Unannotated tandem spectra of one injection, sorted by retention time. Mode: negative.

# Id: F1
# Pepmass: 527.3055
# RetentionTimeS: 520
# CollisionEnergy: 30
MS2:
• peak 102.9566 / 5.6
• peak 134.8429 / 2.2
• peak 166.0954 / 2.2
• peak 254.9168 / 6.2
• peak 311.2959 / 44.0
• peak 336.9803 / 2.4
• peak 344.8955 / 5.4
• peak 397.3109 / 2.4
• peak 500.6058 / 2.7
• peak 527.3049 / 100.0

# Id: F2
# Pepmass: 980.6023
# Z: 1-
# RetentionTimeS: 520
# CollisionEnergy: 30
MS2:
• peak 83.8982 / 48.9
• peak 112.9853 / 100.0
• peak 280.7758 / 66.7
• peak 409.3289 / 85.1
• peak 804.0529 / 64.5

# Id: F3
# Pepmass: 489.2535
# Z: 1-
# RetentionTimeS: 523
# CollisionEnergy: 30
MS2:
• peak 359.1538 / 100.0
• peak 427.2164 / 61.5
• peak 443.2476 / 7.8

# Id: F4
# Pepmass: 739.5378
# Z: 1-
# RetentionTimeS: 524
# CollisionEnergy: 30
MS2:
• peak 101.0659 / 16.4
• peak 107.8902 / 15.1
• peak 133.0414 / 17.6
• peak 147.1919 / 16.9
• peak 199.1787 / 16.8
• peak 281.2490 / 28.0
• peak 288.6864 / 18.2
• peak 295.2279 / 19.2
• peak 380.6964 / 17.8
• peak 457.2809 / 100.0
• peak 470.8122 / 20.5
• peak 475.2919 / 60.2

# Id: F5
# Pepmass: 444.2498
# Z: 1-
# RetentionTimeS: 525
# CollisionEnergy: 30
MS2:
• peak 359.1536 / 22.3
• peak 360.1554 / 100.0
• peak 428.2181 / 57.5

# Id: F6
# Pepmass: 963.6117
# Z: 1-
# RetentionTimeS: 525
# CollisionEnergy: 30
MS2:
• peak 205.1600 / 31.2
• peak 206.1633 / 12.1
• peak 277.1811 / 66.9
• peak 278.1846 / 42.3
• peak 389.2339 / 22.8
• peak 390.2371 / 31.9
• peak 479.2664 / 17.1
• peak 480.2700 / 23.4
• peak 607.4020 / 23.4
• peak 608.4056 / 59.2
• peak 609.4066 / 58.8
• peak 698.4363 / 30.1
• peak 699.4389 / 50.8
• peak 917.6060 / 100.0

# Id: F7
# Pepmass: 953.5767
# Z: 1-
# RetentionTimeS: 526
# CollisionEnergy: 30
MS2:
• peak 247.0990 / 26.7
• peak 277.1814 / 100.0
• peak 286.8947 / 27.1
• peak 368.7037 / 27.2
• peak 389.2337 / 37.6
• peak 480.0446 / 30.5
• peak 501.9252 / 28.4
• peak 607.4019 / 93.4
• peak 608.4067 / 33.0
• peak 697.4321 / 66.3
• peak 915.5984 / 74.8
• peak 917.6070 / 76.1
• peak 919.3322 / 29.7
• peak 933.8823 / 26.5

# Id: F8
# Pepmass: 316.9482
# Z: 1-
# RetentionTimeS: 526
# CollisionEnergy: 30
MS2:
• peak 112.9855 / 100.0
• peak 173.4847 / 4.1

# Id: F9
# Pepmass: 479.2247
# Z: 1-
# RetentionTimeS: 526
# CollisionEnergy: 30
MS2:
• peak 88.9681 / 46.6
• peak 96.9599 / 100.0
• peak 121.0250 / 49.1
• peak 235.2348 / 49.5
• peak 359.1535 / 53.9

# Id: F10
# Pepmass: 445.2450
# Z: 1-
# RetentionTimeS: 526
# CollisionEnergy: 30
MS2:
• peak 104.9538 / 14.7
• peak 112.9855 / 4.9
• peak 148.8174 / 4.7
• peak 148.8230 / 5.6
• peak 148.8287 / 7.6
• peak 148.8360 / 9.2
• peak 148.8416 / 4.6
• peak 148.8474 / 5.0
• peak 148.8532 / 3.0
• peak 360.1549 / 13.5
• peak 361.1514 / 100.0
• peak 429.2153 / 53.6

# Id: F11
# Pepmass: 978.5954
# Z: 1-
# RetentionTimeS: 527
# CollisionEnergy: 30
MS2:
• peak 78.9943 / 29.7
• peak 112.9853 / 100.0
• peak 173.8450 / 32.2
• peak 406.0571 / 31.1
• peak 406.1211 / 42.4
• peak 510.2994 / 37.0
• peak 706.5508 / 64.4
• peak 884.1033 / 39.4
• peak 901.5637 / 31.9

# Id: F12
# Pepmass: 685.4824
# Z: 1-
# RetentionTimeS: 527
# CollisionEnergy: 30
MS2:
• peak 187.1815 / 72.5
• peak 208.9980 / 84.1
• peak 253.1483 / 77.4
• peak 484.9719 / 74.1
• peak 575.7305 / 100.0
• peak 632.4528 / 85.8

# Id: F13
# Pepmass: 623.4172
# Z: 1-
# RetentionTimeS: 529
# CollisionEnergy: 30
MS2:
• peak 85.0138 / 4.7
• peak 339.3279 / 18.4
• peak 349.0743 / 6.1
• peak 351.7650 / 5.7
• peak 511.7870 / 5.0
• peak 555.3365 / 100.0

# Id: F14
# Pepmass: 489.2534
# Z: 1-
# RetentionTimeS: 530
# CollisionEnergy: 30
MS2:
• peak 359.1539 / 100.0
• peak 427.2165 / 60.4
• peak 443.2476 / 7.0

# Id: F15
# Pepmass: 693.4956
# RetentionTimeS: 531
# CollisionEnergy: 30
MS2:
• peak 78.9139 / 31.2
• peak 93.8860 / 27.0
• peak 114.8470 / 29.4
• peak 124.9745 / 33.4
• peak 196.8129 / 32.2
• peak 231.0584 / 33.2
• peak 240.1065 / 36.2
• peak 279.2328 / 100.0
• peak 339.2501 / 31.0
• peak 579.3220 / 35.8
• peak 631.9698 / 35.9

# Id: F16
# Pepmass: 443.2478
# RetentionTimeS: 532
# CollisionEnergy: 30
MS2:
• peak 102.9568 / 16.8
• peak 112.9856 / 3.6
• peak 359.1538 / 100.0
• peak 427.2165 / 48.9

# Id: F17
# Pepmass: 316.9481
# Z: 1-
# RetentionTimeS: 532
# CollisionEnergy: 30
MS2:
• peak 112.9855 / 100.0
• peak 173.4838 / 3.1

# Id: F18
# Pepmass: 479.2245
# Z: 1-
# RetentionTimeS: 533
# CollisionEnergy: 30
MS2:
• peak 80.9739 / 22.2
• peak 148.8190 / 43.4
• peak 148.8302 / 100.0
• peak 148.8424 / 51.0
• peak 214.0103 / 21.8
• peak 238.0589 / 22.0
• peak 380.4238 / 26.0
• peak 390.4507 / 21.9

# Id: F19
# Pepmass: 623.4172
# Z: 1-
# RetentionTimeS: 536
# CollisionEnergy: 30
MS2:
• peak 79.8871 / 10.9
• peak 98.0976 / 9.0
• peak 112.9853 / 10.4
• peak 264.1755 / 12.4
• peak 339.3267 / 26.9
• peak 555.3369 / 100.0

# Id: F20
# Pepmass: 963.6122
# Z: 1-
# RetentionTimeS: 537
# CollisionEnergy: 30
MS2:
• peak 148.8112 / 40.1
• peak 148.8171 / 37.7
• peak 148.8228 / 47.1
• peak 148.8282 / 58.3
• peak 148.8353 / 100.0
• peak 148.8411 / 55.9
• peak 148.8470 / 42.0
• peak 148.8528 / 34.2
• peak 277.1812 / 84.3
• peak 607.4002 / 34.4
• peak 608.4043 / 70.1
• peak 609.4061 / 36.4
• peak 699.4426 / 37.5
• peak 917.6000 / 75.8

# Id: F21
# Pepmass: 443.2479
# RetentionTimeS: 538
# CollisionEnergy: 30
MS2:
• peak 102.9568 / 25.3
• peak 112.9855 / 5.9
• peak 359.1538 / 100.0
• peak 427.2162 / 47.3

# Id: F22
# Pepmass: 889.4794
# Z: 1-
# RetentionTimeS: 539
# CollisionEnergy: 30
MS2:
• peak 112.9855 / 3.4
• peak 127.0509 / 4.2
• peak 141.9154 / 3.1
• peak 145.0616 / 4.3
• peak 279.2333 / 5.2
• peak 405.2760 / 3.4
• peak 445.2683 / 4.8
• peak 667.5056 / 4.5
• peak 685.5165 / 100.0

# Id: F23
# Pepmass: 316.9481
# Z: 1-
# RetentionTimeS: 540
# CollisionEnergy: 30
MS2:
• peak 112.9855 / 100.0

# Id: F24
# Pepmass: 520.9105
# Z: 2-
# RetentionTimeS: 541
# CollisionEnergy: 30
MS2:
• peak 112.9855 / 100.0
• peak 173.4923 / 5.4
• peak 180.9731 / 37.1
• peak 248.9607 / 57.3
• peak 316.9484 / 7.8

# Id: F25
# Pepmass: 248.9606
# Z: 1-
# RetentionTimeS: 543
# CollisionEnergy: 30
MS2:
• peak 112.9855 / 100.0

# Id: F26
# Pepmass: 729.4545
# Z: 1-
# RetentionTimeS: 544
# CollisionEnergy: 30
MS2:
• peak 112.9857 / 46.6
• peak 129.9269 / 9.9
• peak 211.1337 / 10.9
• peak 233.1159 / 100.0
• peak 272.1793 / 9.6
• peak 278.2224 / 10.9
• peak 281.2486 / 47.5
• peak 306.0146 / 9.6
• peak 311.2232 / 85.4
• peak 333.2059 / 26.0
• peak 382.6839 / 10.1
• peak 431.3522 / 30.3
• peak 593.4792 / 36.6
• peak 615.4576 / 22.7

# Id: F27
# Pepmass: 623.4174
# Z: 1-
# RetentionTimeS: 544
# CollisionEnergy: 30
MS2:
• peak 299.0245 / 16.4
• peak 305.0370 / 15.8
• peak 390.4680 / 17.0
• peak 406.6630 / 16.9
• peak 439.2177 / 17.1
• peak 489.2560 / 19.2
• peak 555.3356 / 100.0
• peak 593.5594 / 19.5

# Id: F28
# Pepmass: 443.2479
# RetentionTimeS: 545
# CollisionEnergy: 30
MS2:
• peak 102.9567 / 56.4
• peak 112.9857 / 12.5
• peak 359.1539 / 100.0
• peak 427.2166 / 50.9

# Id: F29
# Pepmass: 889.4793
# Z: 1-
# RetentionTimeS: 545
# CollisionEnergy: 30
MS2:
• peak 112.0250 / 3.9
• peak 127.0514 / 7.4
• peak 172.1384 / 3.8
• peak 184.0027 / 4.0
• peak 234.9096 / 3.8
• peak 279.2343 / 6.0
• peak 534.9913 / 4.4
• peak 667.5078 / 5.7
• peak 685.5169 / 100.0

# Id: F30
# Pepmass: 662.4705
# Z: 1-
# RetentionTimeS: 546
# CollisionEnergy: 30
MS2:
• peak 233.1158 / 100.0
• peak 234.1194 / 17.1
• peak 281.2501 / 27.1
• peak 282.2527 / 39.5
• peak 294.2159 / 17.6
• peak 295.2140 / 13.8
• peak 311.2235 / 82.4
• peak 311.8897 / 15.0
• peak 312.2263 / 85.4
• peak 334.2069 / 24.0
• peak 340.9631 / 14.1
• peak 547.5544 / 13.1
• peak 594.4806 / 21.7
• peak 616.4615 / 19.9

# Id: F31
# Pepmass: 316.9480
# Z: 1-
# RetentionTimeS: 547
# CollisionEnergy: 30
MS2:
• peak 112.9855 / 100.0

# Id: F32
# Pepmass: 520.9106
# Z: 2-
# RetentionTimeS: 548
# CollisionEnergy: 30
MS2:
• peak 112.9855 / 100.0
• peak 173.4838 / 5.2
• peak 173.4931 / 3.0
• peak 180.9731 / 37.4
• peak 248.9607 / 63.1
• peak 316.9485 / 6.6

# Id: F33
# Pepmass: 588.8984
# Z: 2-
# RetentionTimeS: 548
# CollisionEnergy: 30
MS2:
• peak 112.9855 / 70.0
• peak 173.4831 / 6.8
• peak 173.4928 / 5.2
• peak 180.9730 / 40.9
• peak 248.9608 / 100.0
• peak 316.9480 / 19.5

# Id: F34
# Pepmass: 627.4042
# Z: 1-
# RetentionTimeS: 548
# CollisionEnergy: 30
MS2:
• peak 83.0050 / 98.4
• peak 135.0315 / 74.9
• peak 198.1879 / 76.4
• peak 255.2329 / 84.2
• peak 341.4174 / 100.0
• peak 369.7298 / 97.4

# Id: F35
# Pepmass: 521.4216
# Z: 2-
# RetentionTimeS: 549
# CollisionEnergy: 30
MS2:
• peak 112.9855 / 100.0
• peak 173.4846 / 9.1
• peak 180.9731 / 31.9
• peak 239.1654 / 22.3
• peak 248.9607 / 53.3
• peak 257.1763 / 3.3
• peak 281.2488 / 19.1
• peak 316.9487 / 5.1

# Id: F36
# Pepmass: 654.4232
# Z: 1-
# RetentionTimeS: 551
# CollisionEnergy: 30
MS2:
• peak 96.9970 / 85.6
• peak 268.9455 / 90.8
• peak 296.3020 / 100.0
• peak 340.7408 / 82.2
• peak 352.7191 / 87.4

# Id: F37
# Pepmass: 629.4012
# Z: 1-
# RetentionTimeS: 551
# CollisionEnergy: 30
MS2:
• peak 86.8655 / 7.7
• peak 100.1253 / 7.9
• peak 102.8763 / 6.9
• peak 281.2486 / 20.5
• peak 311.2233 / 48.5
• peak 357.2862 / 7.1
• peak 372.6697 / 7.3
• peak 386.8354 / 7.6
• peak 431.3540 / 100.0
• peak 493.3358 / 47.5
• peak 511.6205 / 8.1
• peak 627.5383 / 7.0

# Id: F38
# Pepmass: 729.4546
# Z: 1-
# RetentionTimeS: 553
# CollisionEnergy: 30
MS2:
• peak 112.9856 / 34.0
• peak 148.8110 / 14.8
• peak 148.8194 / 19.5
• peak 148.8272 / 27.7
• peak 148.8368 / 32.2
• peak 148.8451 / 21.3
• peak 148.8535 / 12.0
• peak 233.1158 / 22.4
• peak 279.2337 / 10.8
• peak 281.2488 / 26.2
• peak 311.2233 / 46.8
• peak 593.4796 / 13.7
• peak 615.4611 / 19.3
• peak 661.5183 / 100.0

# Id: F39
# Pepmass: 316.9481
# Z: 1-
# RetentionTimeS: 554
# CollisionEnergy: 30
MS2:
• peak 112.9855 / 100.0

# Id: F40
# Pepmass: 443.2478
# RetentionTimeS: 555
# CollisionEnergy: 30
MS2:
• peak 102.9567 / 100.0
• peak 112.9853 / 17.2
• peak 148.8087 / 4.5
• peak 148.8145 / 5.8
• peak 148.8206 / 7.8
• peak 148.8260 / 7.0
• peak 148.8321 / 22.4
• peak 148.8387 / 7.9
• peak 148.8443 / 9.3
• peak 148.8502 / 9.1
• peak 170.9442 / 10.5
• peak 238.9327 / 4.5
• peak 359.1542 / 76.1
• peak 427.2167 / 36.3

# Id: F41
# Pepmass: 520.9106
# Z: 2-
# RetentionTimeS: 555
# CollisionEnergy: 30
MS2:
• peak 112.9856 / 100.0
• peak 173.4831 / 3.6
• peak 173.4925 / 4.0
• peak 180.9732 / 33.7
• peak 248.9606 / 58.4
• peak 316.9482 / 6.8

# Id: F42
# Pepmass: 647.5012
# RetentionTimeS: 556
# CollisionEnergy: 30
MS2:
• peak 127.0510 / 25.5
• peak 145.0619 / 19.3
• peak 177.0226 / 8.8
• peak 188.0684 / 8.6
• peak 241.2180 / 9.4
• peak 281.2487 / 17.4
• peak 418.6999 / 7.7
• peak 647.5015 / 100.0

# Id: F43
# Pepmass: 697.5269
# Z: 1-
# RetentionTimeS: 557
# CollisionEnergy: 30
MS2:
• peak 158.9543 / 9.6
• peak 279.2329 / 19.0
• peak 281.2485 / 100.0
• peak 281.8317 / 9.3
• peak 285.9790 / 11.8
• peak 313.2394 / 14.2
• peak 343.9611 / 10.9
• peak 392.0956 / 10.7
• peak 406.1006 / 9.9
• peak 441.2858 / 22.1
• peak 459.2979 / 26.7
• peak 493.3359 / 62.7
• peak 561.3207 / 11.3
• peak 661.5130 / 15.5

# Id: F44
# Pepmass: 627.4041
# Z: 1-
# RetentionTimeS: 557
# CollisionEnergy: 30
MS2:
• peak 80.0002 / 75.2
• peak 90.0468 / 72.6
• peak 136.9372 / 69.4
• peak 138.1287 / 74.6
• peak 178.9915 / 100.0
• peak 308.9023 / 74.2
• peak 426.4976 / 80.0
• peak 543.5941 / 78.7

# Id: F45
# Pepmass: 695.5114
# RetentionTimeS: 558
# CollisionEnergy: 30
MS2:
• peak 186.9465 / 45.8
• peak 279.2337 / 62.7
• peak 281.2491 / 100.0
• peak 311.2225 / 67.2
• peak 315.3499 / 58.0
• peak 395.3381 / 52.7
• peak 439.9416 / 58.6
• peak 455.5508 / 53.2
• peak 457.3406 / 54.0

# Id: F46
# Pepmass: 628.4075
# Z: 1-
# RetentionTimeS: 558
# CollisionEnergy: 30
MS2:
• peak 77.9459 / 100.0
• peak 85.9758 / 96.0
• peak 152.9940 / 92.1
• peak 273.7577 / 88.5
• peak 406.7390 / 97.9

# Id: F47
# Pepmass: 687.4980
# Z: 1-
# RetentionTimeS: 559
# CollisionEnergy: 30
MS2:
• peak 127.0514 / 88.3
• peak 128.0546 / 73.2
• peak 132.1133 / 58.1
• peak 197.9094 / 53.3
• peak 210.2580 / 59.8
• peak 221.2246 / 53.2
• peak 279.2335 / 89.0
• peak 406.2820 / 100.0
• peak 408.1288 / 75.2
• peak 465.0566 / 62.9
• peak 496.3306 / 57.5
• peak 661.3081 / 64.9

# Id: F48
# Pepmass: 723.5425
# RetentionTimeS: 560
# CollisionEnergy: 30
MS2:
• peak 92.9762 / 9.2
• peak 108.0788 / 6.7
• peak 114.0414 / 7.5
• peak 141.0203 / 7.1
• peak 161.9594 / 6.5
• peak 190.0651 / 6.9
• peak 281.2484 / 12.9
• peak 297.2438 / 12.6
• peak 409.8649 / 7.1
• peak 441.2862 / 100.0
• peak 442.8889 / 8.9
• peak 459.2960 / 71.6
• peak 583.6403 / 7.1
• peak 723.5417 / 18.6

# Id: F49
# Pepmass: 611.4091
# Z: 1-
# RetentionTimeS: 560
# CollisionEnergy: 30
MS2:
• peak 148.8113 / 37.5
• peak 148.8188 / 62.8
• peak 148.8268 / 78.8
• peak 148.8356 / 100.0
• peak 148.8434 / 61.0
• peak 148.8518 / 46.5
• peak 148.8594 / 32.3
• peak 279.2325 / 43.7
• peak 295.2288 / 29.1
• peak 309.2065 / 32.0
• peak 309.7306 / 29.1
• peak 358.2479 / 27.0
• peak 360.0268 / 28.5
• peak 496.0220 / 26.1

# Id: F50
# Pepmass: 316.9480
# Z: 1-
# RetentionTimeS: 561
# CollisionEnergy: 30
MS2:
• peak 112.9855 / 100.0

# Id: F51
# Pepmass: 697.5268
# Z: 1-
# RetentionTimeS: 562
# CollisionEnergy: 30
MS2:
• peak 92.9382 / 6.9
• peak 116.8978 / 6.6
• peak 140.0115 / 13.0
• peak 210.9452 / 6.6
• peak 241.0681 / 6.8
• peak 268.0340 / 6.8
• peak 281.2486 / 100.0
• peak 313.2390 / 15.0
• peak 441.2860 / 11.7
• peak 459.2972 / 9.9
• peak 493.3372 / 36.4
• peak 542.1769 / 7.9
• peak 629.4656 / 37.5
• peak 661.5125 / 11.2

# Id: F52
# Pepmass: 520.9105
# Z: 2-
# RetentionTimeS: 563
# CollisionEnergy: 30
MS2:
• peak 112.9856 / 100.0
• peak 173.4866 / 9.8
• peak 180.9731 / 33.7
• peak 248.9607 / 60.2
• peak 316.9486 / 5.8

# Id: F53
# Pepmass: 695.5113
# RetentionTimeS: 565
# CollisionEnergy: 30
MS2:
• peak 86.0400 / 39.7
• peak 134.9113 / 47.5
• peak 160.7988 / 40.3
• peak 162.0648 / 40.1
• peak 179.1812 / 47.9
• peak 281.2492 / 100.0
• peak 310.2188 / 44.9
• peak 311.2242 / 52.3
• peak 414.0658 / 53.3

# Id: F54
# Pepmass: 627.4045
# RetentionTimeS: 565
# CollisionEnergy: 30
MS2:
• peak 97.0248 / 72.6
• peak 103.0897 / 78.0
• peak 117.0018 / 81.4
• peak 164.9887 / 68.2
• peak 291.0045 / 75.1
• peak 392.6944 / 100.0
• peak 426.8659 / 80.7

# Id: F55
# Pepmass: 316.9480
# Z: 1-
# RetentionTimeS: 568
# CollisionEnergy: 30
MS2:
• peak 112.9855 / 100.0

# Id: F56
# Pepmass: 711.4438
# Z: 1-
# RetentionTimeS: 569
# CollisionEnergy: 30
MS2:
• peak 82.9960 / 8.9
• peak 90.0544 / 11.0
• peak 112.9855 / 90.5
• peak 277.2170 / 12.7
• peak 279.2331 / 96.5
• peak 295.2283 / 100.0
• peak 357.8680 / 9.9
• peak 575.4683 / 52.2
• peak 597.4527 / 52.6
• peak 607.4597 / 10.6
• peak 636.1919 / 9.5

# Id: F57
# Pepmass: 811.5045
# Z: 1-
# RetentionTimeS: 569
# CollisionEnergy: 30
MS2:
• peak 100.9335 / 100.0
• peak 156.9826 / 7.7
• peak 158.9757 / 46.4
• peak 167.1631 / 8.0
• peak 183.9569 / 8.1
• peak 236.8249 / 7.1
• peak 253.1016 / 8.0
• peak 277.2186 / 10.0
• peak 278.2193 / 7.2
• peak 368.0326 / 7.2
• peak 373.4467 / 7.0
• peak 386.7048 / 7.5
• peak 407.7095 / 7.3
• peak 486.2510 / 7.8

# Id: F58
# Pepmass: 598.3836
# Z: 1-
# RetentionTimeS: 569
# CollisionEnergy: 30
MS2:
• peak 148.8179 / 6.1
• peak 148.8236 / 7.1
• peak 148.8291 / 12.7
• peak 148.8363 / 11.4
• peak 148.8419 / 9.0
• peak 148.8477 / 7.9
• peak 148.8535 / 6.4
• peak 151.0397 / 10.3
• peak 179.0347 / 12.2
• peak 180.0385 / 5.6
• peak 195.0299 / 100.0
• peak 196.0332 / 44.6
• peak 420.3567 / 15.6
• peak 598.3834 / 91.2

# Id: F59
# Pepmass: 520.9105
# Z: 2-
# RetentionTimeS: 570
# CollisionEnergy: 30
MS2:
• peak 112.9855 / 100.0
• peak 173.4873 / 16.6
• peak 180.9730 / 37.1
• peak 248.9606 / 62.6
• peak 316.9490 / 6.7

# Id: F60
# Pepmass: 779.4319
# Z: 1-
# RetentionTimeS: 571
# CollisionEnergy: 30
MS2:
• peak 87.0349 / 11.8
• peak 112.9856 / 72.3
• peak 126.9051 / 100.0
• peak 254.1486 / 11.8
• peak 279.2325 / 64.8
• peak 295.2278 / 62.1
• peak 305.0195 / 12.5
• peak 331.2976 / 15.3
• peak 407.0518 / 12.4
• peak 487.6772 / 12.5
• peak 575.4673 / 20.2
• peak 597.4534 / 54.8

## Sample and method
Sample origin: Helicoverpa armigera
MS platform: Thermo Fusion Tribrid Orbitrap
Treatment: artificial diet with rCanPI-7 protease inhibitor
Medium: artificial diet
Time: mid response (12-24 h)
Method: negative mode
Material: whole larvae
This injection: sample source: Mid
Dataset: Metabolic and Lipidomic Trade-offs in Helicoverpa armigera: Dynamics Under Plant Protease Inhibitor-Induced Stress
